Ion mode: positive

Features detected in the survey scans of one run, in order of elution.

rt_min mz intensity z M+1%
6.63 385.378 9.9e3 1 29
6.63 427.303 5.6e3 - -
6.63 243.647 5.4e3 - -
6.63 443.248 4.9e3 - -
6.63 315.641 3.8e3 - -
6.63 358.367 3.1e4 1 22
6.63 530.359 1.9e4 - -
6.63 324.325 4.0e3 1 26
6.63 592.327 3.8e3 1 34
6.64 780.510 7.1e3 1 42
6.64 292.301 6.1e3 1 25
6.64 570.350 3.0e4 1 26
6.64 632.322 5.5e3 - -
6.65 253.633 2.0e4 - -
6.65 463.212 8.9e3 - -
6.65 507.364 5.1e3 - -
6.65 262.633 4.6e3 - -
6.65 285.674 4.0e3 - -
6.65 450.295 2.3e4 1 20
6.65 490.289 2.2e4 1 20
6.65 253.629 2.0e4 - -
6.65 468.531 5.9e3 - -
6.65 262.637 4.7e3 - -
6.66 736.481 9.0e3 1 38
6.66 309.280 6.2e3 - -
6.67 737.480 3.6e3 - -
6.67 255.945 7.6e3 - -
6.68 510.585 2.3e4 - -
6.68 594.306 1.4e4 1 31
6.68 533.340 1.1e4 - -
6.68 283.661 1.1e4 - -
6.68 316.632 7.4e3 - -
6.68 611.297 4.5e3 - -
6.68 492.342 3.9e3 - -
6.69 272.933 4.3e3 - -
6.69 506.318 5.6e3 1 38
6.69 415.304 5.5e3 1 25
6.69 160.986 3.6e3 - -
6.70 692.457 8.4e3 1 38
6.70 252.640 7.6e3 - -
6.70 461.233 5.3e3 - -
6.70 172.110 4.2e3 - -
6.70 504.272 3.7e3 - -
6.70 394.351 9.1e3 1 23
6.70 722.502 5.2e3 1 39
6.70 150.101 5.0e3 - -
6.70 327.578 4.9e3 - -
6.70 366.319 3.9e3 1 30
6.71 151.096 1.3e4 - -
6.71 343.225 1.2e4 1 23
6.71 454.325 9.4e3 1 22
6.71 389.221 7.1e3 1 18
6.71 345.197 5.2e3 - -
6.72 502.261 2.5e4 1 21
6.72 478.388 7.5e3 1 30
6.72 482.233 6.6e3 - -
6.72 228.233 1.4e4 - -
6.72 245.635 9.5e3 1 20
6.72 292.300 7.9e3 1 20
6.72 243.644 5.4e3 2 41
6.72 270.609 5.1e3 - -
6.72 490.261 4.7e3 - -
6.72 565.253 4.6e3 1 24
6.72 520.231 4.3e3 1 32
6.72 293.609 4.0e3 - -
6.72 441.202 3.9e3 - -
6.73 474.292 8.9e3 1 38
6.73 678.476 7.6e3 1 36
6.73 648.429 7.2e3 - -
6.73 530.359 6.5e3 - -
6.73 482.227 6.3e3 - -
6.73 542.440 4.9e3 1 35
6.73 246.132 3.8e3 - -
6.73 441.207 3.8e3 - -
6.73 273.667 9.6e3 2 33
6.73 447.218 4.3e3 - -
6.73 496.371 4.2e3 - -
6.74 506.359 1.0e4 1 25
6.74 494.356 6.5e3 1 27
6.75 426.357 1.3e4 - -
6.75 634.451 1.0e4 1 36
6.76 115.963 9.1e3 - -
6.77 590.424 1.2e4 1 31
6.77 604.404 6.9e3 - -
6.77 215.092 5.5e3 - -
6.78 494.320 9.1e3 - -
6.78 272.933 4.5e3 - -
6.78 538.346 3.8e3 - -
6.78 110.008 1.2e4 - -
6.78 261.130 4.0e3 - -
6.78 551.351 3.9e3 1 34
6.79 546.398 1.1e4 1 33
6.79 239.966 6.1e3 - -
6.79 677.336 7.8e3 - -
6.79 512.308 4.8e3 1 29
6.79 551.358 3.7e3 1 35
6.80 394.270 1.1e4 - -
6.80 536.370 8.9e3 - -
6.80 534.390 6.7e3 1 25
6.80 372.280 4.0e3 - -
6.80 502.372 8.1e3 1 25
6.80 560.382 5.6e3 1 35
6.80 82.015 4.1e3 - -
6.81 142.976 2.0e4 - -
6.81 255.942 7.6e3 - -
6.81 226.157 3.8e3 - -
6.81 173.132 3.7e3 - -
6.81 533.386 9.3e3 - -
6.81 463.301 6.5e3 - -
6.82 184.002 7.9e3 - -
6.82 458.347 4.6e3 - -
6.83 419.277 7.4e3 1 25
6.83 472.397 1.1e4 1 31
6.84 375.249 7.0e3 1 23
6.84 360.361 1.5e4 1 24
6.84 476.307 7.1e3 1 24
6.84 507.269 5.3e3 - -
6.85 245.635 2.7e4 2 28
6.85 447.216 1.3e4 1 19
6.85 313.273 7.1e3 - -
6.85 491.257 4.1e3 - -
6.85 470.233 3.9e3 - -
6.85 262.120 3.8e3 - -
6.85 452.530 2.0e4 - -
6.85 490.261 1.5e4 - -
6.85 475.291 7.5e3 - -
6.85 523.233 5.2e3 - -
6.86 324.288 1.3e4 1 22
6.86 280.300 6.3e3 1 26
6.86 574.387 5.1e3 - -
6.86 516.351 5.1e3 - -
6.86 428.745 2.2e4 - -
6.86 346.270 1.1e4 1 18
6.86 428.851 6.7e3 - -
6.86 518.356 6.1e3 - -
6.86 391.280 6.0e3 - -
6.86 370.271 4.9e3 - -
6.86 429.860 3.6e3 - -
6.87 494.359 8.2e3 - -
6.87 267.665 6.4e3 - -
6.87 722.515 4.5e3 1 53
6.88 520.272 1.8e4 1 22
6.88 808.581 5.5e3 - -
6.88 566.273 3.8e3 - -
6.88 477.230 1.3e4 - -
6.88 436.352 6.1e3 1 20
6.88 482.551 5.5e3 - -
6.89 477.225 1.2e4 - -
6.89 440.371 9.0e3 1 26
6.89 783.567 4.9e3 - -
6.89 330.245 4.5e3 - -
6.89 522.313 3.6e3 - -
6.90 494.316 4.8e3 - -
6.90 364.250 4.4e3 - -
6.90 323.637 6.8e3 2 37
6.90 562.327 6.2e3 1 30
6.91 524.603 2.0e4 - -
6.91 608.322 1.6e4 1 36
6.91 184.072 1.1e4 - -
6.91 476.368 7.8e3 1 30
6.91 490.329 6.5e3 - -
6.91 454.605 6.3e3 - -
6.91 290.669 6.1e3 2 28
6.91 282.673 5.7e3 - -
6.91 240.099 5.7e3 - -
6.91 506.360 5.3e3 - -
6.92 383.203 3.7e3 - -
6.92 134.117 5.4e3 - -
6.93 255.945 6.5e3 - -
6.93 776.569 4.0e3 - -
6.94 312.361 1.1e4 - -
6.94 100.510 4.0e3 - -
6.95 538.341 3.9e3 - -
6.95 400.377 1.2e4 1 23
6.95 732.545 7.7e3 1 36
6.95 427.304 4.9e3 - -
6.95 759.569 4.3e3 - -
6.95 407.324 4.1e3 - -
6.96 225.911 1.1e4 1 15
6.96 450.288 4.8e3 - -
6.96 337.103 4.5e3 - -
6.96 149.082 4.3e3 - -
6.96 577.519 4.1e3 - -
6.97 309.203 1.4e4 1 15
6.97 762.588 3.8e3 - -
6.97 297.240 3.7e3 - -
6.97 371.265 1.2e4 - -
6.97 688.517 8.7e3 1 35
6.97 478.327 8.0e3 1 25
6.97 185.114 6.9e3 - -
6.97 301.074 4.7e3 - -
6.97 412.777 4.4e3 - -
6.97 437.190 4.2e3 - -
6.98 217.104 7.2e3 - -
6.98 627.533 6.9e3 - -
6.98 413.268 5.7e3 - -
6.98 229.139 4.9e3 - -
6.98 117.959 3.8e3 - -
6.98 399.769 9.2e3 1 21
6.98 343.286 6.3e3 - -
